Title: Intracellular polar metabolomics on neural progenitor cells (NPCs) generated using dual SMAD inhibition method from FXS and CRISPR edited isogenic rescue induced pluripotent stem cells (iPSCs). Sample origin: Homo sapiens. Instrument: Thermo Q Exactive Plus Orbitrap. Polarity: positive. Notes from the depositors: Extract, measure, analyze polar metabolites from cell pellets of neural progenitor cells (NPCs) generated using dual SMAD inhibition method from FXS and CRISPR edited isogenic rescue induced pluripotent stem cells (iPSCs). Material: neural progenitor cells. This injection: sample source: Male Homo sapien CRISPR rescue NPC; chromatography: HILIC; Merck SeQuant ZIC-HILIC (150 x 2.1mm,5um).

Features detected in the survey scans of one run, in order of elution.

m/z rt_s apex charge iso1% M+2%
746.097 626 1.4e5 - - -
135.092 626 1.3e5 - - -
166.134 626 1.3e5 - - -
182.085 626 9.4e4 - - -
204.123 626 8.4e4 - - -
303.123 626 6.7e4 - - -
179.081 626 6.0e4 - - -
111.064 626 5.0e4 - - -
220.133 626 4.2e4 - - -
222.123 626 3.8e4 - - -
150.112 628 4.3e4 - - -
192.138 628 4.2e4 - - -
484.276 629 9.8e4 - - -
134.118 629 7.1e4 - - -
202.107 629 5.3e4 - - -
112.039 629 4.7e4 - - -
438.117 631 5.2e5 1 17 -
710.792 631 1.6e5 - - -
316.894 631 9.3e4 - - -
191.081 631 8.0e4 - - -
180.102 631 5.9e4 - - -
200.092 631 5.6e4 - - -
221.092 631 5.5e4 - - -
177.102 632 6.2e5 - - -
195.113 632 5.4e5 1 13 -
183.113 632 4.7e5 - - -
621.067 632 2.6e5 - - -
121.076 632 1.4e5 - - -
340.080 632 1.3e5 - - -
994.305 632 1.3e5 - - -
73.077 632 1.2e5 - - -
78.897 632 1.2e5 - - -
91.055 632 1.0e5 - - -
78.913 632 8.4e4 - - -
112.095 632 7.6e4 - - -
142.106 632 7.6e4 - - -
175.086 632 7.4e4 - - -
205.097 632 5.9e4 - - -
347.149 632 5.7e4 - - -
180.138 632 5.0e4 - - -
176.118 634 3.8e5 - - -
167.118 634 2.5e5 - - -
163.086 634 1.8e5 - - -
178.133 634 1.5e5 - - -
78.881 634 1.3e5 - - -
192.113 634 1.0e5 - - -
621.944 634 9.7e4 - - -
993.102 634 9.3e4 - - -
234.133 634 8.4e4 - - -
194.093 634 8.4e4 - - -
218.092 634 5.8e4 - - -
138.091 634 4.5e4 - - -
621.443 635 6.5e5 - - -
621.192 635 5.7e5 2 66 -
828.756 635 4.3e5 - - -
699.641 635 8.2e4 - - -
210.123 635 6.9e4 - - -
396.860 635 5.7e4 - - -
136.097 635 4.4e4 - - -
238.038 636 4.3e5 - - -
621.819 636 2.8e5 - - -
78.865 636 1.1e5 - - -
829.089 636 1.1e5 - - -
831.918 636 6.7e4 - - -
993.904 638 1.9e5 - - -
994.104 638 1.2e5 - - -
136.067 638 9.5e4 - - -
92.009 638 7.8e4 - - -
257.113 638 7.3e4 - - -
92.028 638 7.2e4 - - -
91.991 638 4.9e4 - - -
100.051 638 4.9e4 - - -
178.097 638 4.1e4 - - -
621.568 639 5.5e5 - - -
827.753 639 4.9e5 - - -
993.503 639 2.9e5 1 21 -
993.704 639 2.6e5 - - -
162.102 639 2.3e5 - - -
993.303 639 2.2e5 - - -
179.118 639 1.8e5 - - -
149.107 639 9.3e4 - - -
158.129 639 9.2e4 - - -
708.073 639 8.1e4 - - -
136.057 639 7.7e4 - - -
147.092 639 7.1e4 - - -
78.929 639 7.1e4 - - -
92.046 639 5.7e4 - - -
198.124 639 5.5e4 - - -
140.126 639 5.1e4 - - -
707.645 639 4.5e4 - - -
137.071 641 1.3e5 - - -
230.066 641 6.0e4 - - -
114.078 641 4.7e4 - - -
142.123 641 4.5e4 - - -
248.076 642 3.9e5 - - -
590.089 642 1.4e5 - - -
454.202 642 6.3e4 - - -
169.133 642 5.0e4 - - -
444.031 644 3.6e5 - - -
188.176 644 2.2e5 - - -
